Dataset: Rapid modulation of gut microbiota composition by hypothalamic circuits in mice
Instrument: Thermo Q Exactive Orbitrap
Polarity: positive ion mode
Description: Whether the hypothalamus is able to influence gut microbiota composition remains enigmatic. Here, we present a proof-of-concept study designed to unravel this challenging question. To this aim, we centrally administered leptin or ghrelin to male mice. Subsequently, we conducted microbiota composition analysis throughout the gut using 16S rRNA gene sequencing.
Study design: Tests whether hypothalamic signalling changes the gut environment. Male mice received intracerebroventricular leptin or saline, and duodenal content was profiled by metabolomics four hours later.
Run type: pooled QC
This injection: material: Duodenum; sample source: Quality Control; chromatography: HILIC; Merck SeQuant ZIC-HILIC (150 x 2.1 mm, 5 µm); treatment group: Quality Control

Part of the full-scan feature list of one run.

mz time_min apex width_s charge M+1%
199.1806 7.24 8.7e4 23 - -
227.1753 7.24 8.0e4 23 - -
127.0502 7.24 7.4e4 91 - -
182.0924 7.24 5.3e4 33 - -
348.2893 7.24 4.8e4 98 - -
294.2271 7.24 4.7e4 42 - -
242.1498 7.24 4.4e4 95 - -
156.0721 7.24 3.6e4 33 - -
514.1601 7.30 6.8e5 13 1 22
350.1011 7.30 6.0e5 13 - -
130.0499 7.30 5.7e5 114 - -
158.0964 7.30 4.1e5 13 - -
113.0345 7.30 4.0e5 26 - -
188.1270 7.30 3.1e5 13 - -
247.1650 7.30 3.1e5 10 - -
230.1385 7.30 3.0e5 13 - -
814.5550 7.30 1.3e5 16 - -
124.0870 7.30 6.4e4 20 - -
202.0897 7.30 6.0e4 29 - -
346.2331 7.30 5.8e4 16 - -
138.0429 7.35 1.1e6 10 - -
270.0849 7.35 6.4e5 10 - -
475.2917 7.35 3.0e5 13 - -
264.1260 7.35 2.0e5 13 - -
115.0502 7.35 9.3e4 49 - -
786.5272 7.35 8.8e4 13 - -
114.0550 7.35 7.8e4 72 - -
170.0924 7.35 5.9e4 39 - -
355.2838 7.35 5.4e4 65 - -
378.2384 7.41 8.2e5 13 - -
118.1226 7.41 7.5e5 20 - -
112.0505 7.41 5.3e5 16 - -
220.1079 7.41 4.8e5 13 - -
174.1488 7.41 2.3e5 20 - -
269.1072 7.41 1.1e5 26 - -
162.0759 7.41 5.2e4 39 - -
235.1109 7.46 4.5e5 10 - -
505.1928 7.46 2.8e5 13 - -
210.1124 7.46 1.9e5 16 - -
99.0917 7.46 1.5e5 20 - -
410.2093 7.46 9.0e4 13 - -
222.0971 7.52 1.2e6 13 - -
204.0866 7.52 8.1e5 13 - -
302.1961 7.52 5.2e5 13 1 15
152.0706 7.52 4.1e5 16 - -
152.0498 7.52 3.3e5 55 - -
151.0865 7.52 3.0e5 13 - -
162.0582 7.52 3.0e5 33 - -
144.0655 7.52 2.5e5 62 - -
126.0550 7.52 1.9e5 16 - -
96.0443 7.52 1.7e5 33 - -
187.1078 7.52 1.6e5 33 - -
528.3755 7.52 1.3e5 16 - -
270.1333 7.52 1.3e5 52 - -
344.2276 7.52 1.2e5 72 - -
138.0548 7.52 1.2e5 13 - -
300.2013 7.52 1.1e5 72 - -
120.1019 7.52 8.7e4 69 - -
182.1539 7.52 8.7e4 46 - -
153.0658 7.52 8.4e4 59 - -
153.1022 7.52 8.3e4 68 - -
132.0655 7.52 8.0e4 78 - -
150.0384 7.52 7.9e4 55 - -
130.0611 7.52 7.0e4 42 - -
180.1018 7.52 6.7e4 62 - -
239.1486 7.52 6.6e4 65 - -
169.1334 7.52 6.5e4 29 - -
502.4979 7.52 5.6e4 26 - -
197.1283 7.52 4.8e4 20 - -
137.0655 7.52 4.7e4 16 - -
185.0920 7.52 4.0e4 42 - -
79.0291 7.57 5.8e5 95 - -
279.0795 7.57 5.7e5 19 - -
88.0393 7.57 5.0e5 65 - -
416.3000 7.57 4.8e5 13 - -
88.1120 7.57 4.2e5 69 - -
60.0811 7.57 3.4e5 55 - -
83.0799 7.57 3.1e5 20 - -
86.0599 7.57 2.9e5 69 - -
70.0651 7.57 2.7e5 26 - -
215.1387 7.57 2.3e5 16 - -
532.2939 7.57 2.3e5 16 - -
152.1069 7.57 1.9e5 13 - -
195.1227 7.57 1.9e5 65 - -
150.0583 7.57 1.9e5 189 - -
148.0968 7.57 1.8e5 32 - -
145.1335 7.57 1.5e5 62 - -
586.3598 7.57 1.3e5 20 1 44
108.0575 7.57 1.3e5 75 - -
283.0867 7.57 1.2e5 19 - -
143.0816 7.57 1.2e5 75 - -
136.0757 7.57 1.2e5 16 - -
144.0803 7.57 1.1e5 23 - -
212.1492 7.57 9.7e4 65 - -
172.1331 7.57 9.2e4 46 - -
152.0818 7.57 9.0e4 75 - -
82.0527 7.57 8.9e4 85 - -
151.0965 7.57 8.9e4 55 - -
122.0601 7.57 8.6e4 82 - -
179.0638 7.57 8.5e4 39 - -
182.0812 7.57 7.6e4 52 - -
267.1714 7.57 6.5e4 62 - -
168.0654 7.57 6.4e4 39 - -
125.1073 7.57 6.3e4 45 - -
105.9535 7.57 6.3e4 13 - -
406.2946 7.57 5.6e4 78 - -
136.1121 7.57 5.1e4 46 - -
161.0921 7.57 4.5e4 55 - -
97.0396 7.57 4.3e4 39 - -
86.0963 7.63 1.2e6 16 - -
526.2925 7.63 1.2e6 10 - -
464.3134 7.63 8.4e5 10 - -
104.0706 7.63 8.2e5 72 - -
362.2092 7.63 7.5e5 16 1 21
72.0808 7.63 6.8e5 13 - -
221.0954 7.63 6.4e5 10 - -
374.2534 7.63 6.1e5 13 - -
73.0761 7.63 5.6e5 16 - -
304.1022 7.63 3.0e5 16 - -
342.1908 7.63 1.8e5 13 - -
124.0757 7.63 1.5e5 36 - -
330.1908 7.63 1.4e5 13 - -
103.9552 7.63 1.1e5 39 - -
540.3752 7.63 1.1e5 20 - -
226.1184 7.63 1.0e5 95 - -
157.0972 7.63 8.6e4 52 - -
115.0632 7.63 6.7e4 88 - -
318.2274 7.63 6.6e4 16 - -
134.0712 7.63 5.6e4 39 - -
75.0553 7.63 3.8e4 29 - -
227.1389 7.63 3.7e4 29 - -
304.2115 7.68 8.7e5 13 - -
142.0264 7.68 3.6e5 13 - -
514.3595 7.68 1.6e5 23 - -
110.0600 7.68 1.1e5 32 - -
117.0739 7.68 8.1e4 65 - -
92.0368 7.68 5.5e4 98 - -
144.1019 7.73 1.4e6 13 - -
415.2910 7.73 7.6e5 23 - -
508.3395 7.73 5.0e5 10 - -
768.5530 7.73 4.2e5 13 1 39
679.3829 7.73 3.3e5 10 - -
194.0480 7.73 2.8e5 16 - -
439.2906 7.73 2.3e5 20 - -
119.0896 7.73 1.4e5 65 - -
159.0652 7.73 1.4e5 13 - -
85.0278 7.73 1.2e5 13 - -
128.0706 7.73 9.7e4 78 - -
232.1674 7.73 8.5e4 13 - -
159.1241 7.73 8.4e4 29 - -
388.2328 7.73 8.1e4 13 - -
160.0968 7.73 6.4e4 62 - -
181.0720 7.73 6.4e4 131 - -
111.0917 7.73 6.3e4 23 - -
188.1280 7.79 1.0e6 13 - -
413.2753 7.79 6.4e5 13 - -
130.1087 7.79 4.2e5 62 - -
348.1946 7.79 4.0e5 13 - -
76.0394 7.79 3.0e5 186 - -
120.0556 7.79 2.5e5 291 - -
141.1023 7.79 2.1e5 46 - -
61.0287 7.79 1.7e5 52 - -
125.0710 7.79 1.6e5 72 - -
377.2259 7.79 1.6e5 10 - -
81.0423 7.79 1.2e5 78 - -
83.0691 7.79 9.9e4 26 - -
130.5333 7.79 9.4e4 53 - -
117.0659 7.79 8.9e4 52 - -
256.1752 7.79 8.5e4 72 - -
310.3098 7.79 8.4e4 29 - -
93.0448 7.79 8.0e4 72 - -
89.0708 7.79 6.6e4 62 - -
137.0710 7.79 6.5e4 72 - -
81.0645 7.79 6.0e4 98 - -
97.0760 7.79 5.9e4 42 - -
280.2632 7.79 5.3e4 30 - -
126.0913 7.79 4.2e4 71 - -
172.1081 7.79 3.8e4 39 - -
233.1494 7.84 1.2e6 13 - -
110.0200 7.84 8.7e5 62 - -
141.1134 7.84 5.2e5 46 - -
101.0597 7.84 3.7e5 13 - -
394.1790 7.84 3.5e5 10 - -
204.1231 7.84 3.3e5 16 - -
222.0973 7.84 3.1e5 16 - -
104.1070 7.84 2.7e5 69 - -
171.1491 7.84 2.6e5 69 - -
371.3262 7.84 2.2e5 13 - -
230.1517 7.84 2.0e5 13 - -
102.1277 7.84 1.8e5 36 - -
131.1623 7.84 1.7e5 69 - -
447.2623 7.84 1.6e5 16 - -
101.0710 7.84 1.6e5 118 - -
354.3364 7.84 1.6e5 151 - -
360.1939 7.84 1.4e5 16 - -
306.2789 7.84 1.4e5 72 - -
288.1803 7.84 1.4e5 13 - -
194.1175 7.84 1.3e5 68 - -
373.2441 7.84 1.2e5 36 - -
110.5217 7.84 1.1e5 26 - -
